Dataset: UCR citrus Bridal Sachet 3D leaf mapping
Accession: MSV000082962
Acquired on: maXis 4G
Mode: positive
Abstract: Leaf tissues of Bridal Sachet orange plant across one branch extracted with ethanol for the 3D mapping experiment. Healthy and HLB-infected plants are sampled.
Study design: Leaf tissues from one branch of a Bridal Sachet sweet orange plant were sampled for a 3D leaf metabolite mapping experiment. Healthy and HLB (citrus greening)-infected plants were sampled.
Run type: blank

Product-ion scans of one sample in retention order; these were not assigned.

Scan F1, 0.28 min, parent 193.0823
(134.941,0.125);(164.026,0.085);(164.979,0.103);(165.985,0.080);(177.018,0.112);(188.965,0.103);(193.082,1.000)

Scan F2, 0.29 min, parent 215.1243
(84.953,0.081);(131.924,0.089);(140.902,0.142);(157.082,0.065);(159.966,0.117);(174.952,0.073);(196.132,0.097);(215.124,1.000)

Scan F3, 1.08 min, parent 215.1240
(105.036,0.136);(134.042,0.151);(142.965,0.116);(147.047,0.080);(163.096,0.106);(169.946,0.126);(172.002,0.166);(172.954,0.111);(178.964,0.101);(182.987,0.111);(193.969,0.106);(202.117,0.136);(210.134,0.146);(215.122,1.000)

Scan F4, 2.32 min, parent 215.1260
(148.008,0.127);(149.940,0.102);(153.089,0.082);(154.940,0.143);(157.091,0.119);(165.988,0.107);(172.956,0.090);(177.020,0.098);(188.025,0.086);(195.038,0.090);(201.073,0.107);(209.078,0.098);(213.106,0.107);(215.126,1.000)

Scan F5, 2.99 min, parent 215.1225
(89.118,0.146);(123.080,0.121);(133.008,0.106);(155.072,0.116);(166.057,0.167);(173.055,0.121);(175.982,0.121);(195.075,0.207);(197.021,0.126);(198.989,0.111);(201.027,0.111);(204.050,0.106);(213.129,0.182);(215.123,1.000)

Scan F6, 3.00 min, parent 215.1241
(111.081,0.093);(146.043,0.129);(153.957,0.138);(172.959,0.116);(176.002,0.102);(178.010,0.093);(179.066,0.133);(188.005,0.093);(188.992,0.151);(193.002,0.107);(203.937,0.107);(208.018,0.116);(208.986,0.116);(215.122,1.000)

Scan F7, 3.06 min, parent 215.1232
(91.060,0.102);(149.960,0.075);(152.027,0.079);(163.995,0.150);(164.056,0.169);(166.034,0.128);(171.981,0.075);(179.990,0.105);(181.956,0.124);(182.957,0.135);(190.046,0.109);(191.023,0.079);(197.176,0.086);(215.126,1.000)

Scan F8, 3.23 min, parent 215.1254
(117.029,0.137);(125.984,0.105);(133.036,0.141);(140.035,0.090);(141.096,0.133);(153.088,0.113);(160.812,0.086);(172.979,0.086);(189.962,0.117);(207.016,0.086);(208.994,0.086);(209.062,0.086);(212.953,0.125);(215.124,1.000)

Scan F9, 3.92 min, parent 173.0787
(107.055,0.140);(120.008,0.106);(125.986,0.114);(131.000,0.119);(131.026,0.119);(147.050,0.165);(149.068,0.157);(150.003,0.106);(150.971,0.127);(153.038,0.144);(160.044,0.144);(163.999,0.102);(169.059,0.127);(173.077,1.000)

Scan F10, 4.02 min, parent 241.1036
(81.060,0.093);(153.019,0.093);(161.002,0.089);(166.061,0.134);(178.986,0.134);(181.985,0.121);(186.914,0.109);(190.969,0.085);(194.981,0.081);(204.942,0.069);(215.036,0.097);(237.922,0.077);(238.035,0.077);(241.106,1.000)

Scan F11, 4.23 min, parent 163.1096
(102.970,0.225);(107.048,0.135);(109.065,0.122);(119.021,0.095);(121.965,0.140);(130.048,0.153);(135.080,0.383);(137.049,0.176);(145.005,0.077);(147.974,0.086);(153.087,0.135);(155.025,0.126);(160.031,0.108);(163.110,1.000)

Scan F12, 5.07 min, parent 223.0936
(149.022,0.529);(150.025,0.055);(163.018,0.067);(166.953,0.044);(167.028,0.075);(175.985,0.046);(177.055,1.000);(178.056,0.159);(179.039,0.038);(181.038,0.040);(190.016,0.047);(190.162,0.054);(199.094,0.038);(220.086,0.046)

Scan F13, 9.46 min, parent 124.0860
(115.960,0.084);(124.086,1.000)

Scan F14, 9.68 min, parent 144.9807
(84.958,0.091);(121.963,0.291);(122.967,0.062);(131.959,0.065);(141.944,0.058);(142.964,0.095);(144.980,1.000)

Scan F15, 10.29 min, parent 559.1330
(192.994,0.016);(223.062,0.028);(243.086,0.015);(282.054,0.015);(283.044,0.029);(299.065,0.018);(356.080,0.014);(358.109,0.017);(371.104,0.024);(373.100,0.025);(374.098,0.026);(455.879,0.015);(479.838,0.014);(559.132,1.000)

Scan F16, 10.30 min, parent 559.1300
(178.989,0.010);(214.963,0.008);(223.061,0.012);(227.050,0.011);(268.010,0.018);(300.076,0.009);(301.075,0.008);(372.098,0.010);(373.095,0.032);(374.102,0.030);(429.094,0.009);(472.145,0.009);(544.430,0.012);(559.130,1.000)

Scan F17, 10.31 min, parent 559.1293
(225.040,0.012);(226.049,0.012);(297.090,0.007);(301.040,0.007);(316.895,0.008);(357.075,0.009);(371.074,0.007);(372.106,0.011);(373.099,0.023);(374.105,0.015);(429.282,0.008);(517.805,0.007);(557.093,0.007);(559.130,1.000)

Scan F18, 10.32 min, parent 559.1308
(223.061,0.023);(226.037,0.017);(227.085,0.013);(231.099,0.022);(281.055,0.026);(289.900,0.013);(299.068,0.015);(357.064,0.021);(371.111,0.015);(374.094,0.015);(376.072,0.017);(439.866,0.014);(464.853,0.016);(559.131,1.000)

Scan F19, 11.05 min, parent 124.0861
(115.955,0.055);(124.087,1.000)

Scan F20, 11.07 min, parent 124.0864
(123.039,0.046);(123.079,0.048);(123.962,0.116);(124.038,0.162);(124.086,1.000)

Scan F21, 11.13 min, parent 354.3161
(75.029,0.154);(77.004,0.136);(79.002,0.114);(98.051,0.107);(125.134,0.121);(131.086,0.136);(132.088,0.093);(153.086,0.157);(267.862,0.093);(313.288,0.111);(315.280,0.104);(331.306,1.000);(332.302,0.193);(334.110,0.096)

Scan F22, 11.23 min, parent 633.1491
(207.046,0.021);(225.057,0.026);(266.998,0.026);(267.999,0.020);(300.080,0.020);(301.310,0.028);(351.333,0.020);(357.077,0.029);(373.105,0.036);(374.093,0.030);(406.854,0.031);(431.085,0.028);(447.127,0.031);(633.154,1.000)

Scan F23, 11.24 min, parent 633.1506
(223.063,0.011);(267.000,0.012);(287.023,0.013);(300.064,0.010);(301.062,0.019);(355.061,0.018);(356.074,0.021);(371.094,0.022);(372.102,0.014);(373.067,0.011);(373.098,0.023);(374.100,0.013);(631.451,0.012);(633.152,1.000)

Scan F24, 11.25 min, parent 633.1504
(225.061,0.008);(270.979,0.008);(283.020,0.008);(287.003,0.016);(298.078,0.009);(301.064,0.010);(356.067,0.008);(371.122,0.013);(372.097,0.010);(373.106,0.018);(374.094,0.008);(445.110,0.010);(447.123,0.021);(633.150,1.000)

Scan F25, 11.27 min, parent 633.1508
(167.053,0.009);(225.060,0.009);(298.076,0.008);(299.159,0.008);(302.051,0.009);(371.094,0.029);(372.099,0.023);(373.095,0.032);(374.094,0.032);(426.903,0.009);(516.244,0.009);(582.217,0.009);(605.401,0.010);(633.150,1.000)

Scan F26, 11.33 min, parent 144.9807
(85.040,0.101);(121.965,1.000);(122.965,0.066);(123.960,0.052);(134.957,0.038);(144.983,0.587)

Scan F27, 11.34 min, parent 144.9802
(120.948,0.055);(121.964,1.000);(121.989,0.033);(122.966,0.055);(123.945,0.042);(123.962,0.197);(131.964,0.244);(144.979,0.546)

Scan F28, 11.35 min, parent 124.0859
(92.948,0.040);(124.085,1.000)

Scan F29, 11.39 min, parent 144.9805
(104.045,0.071);(121.935,0.085);(121.965,1.000);(123.972,0.121);(131.962,0.250);(144.979,0.624)

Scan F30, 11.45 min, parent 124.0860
(83.065,0.048);(124.085,1.000)
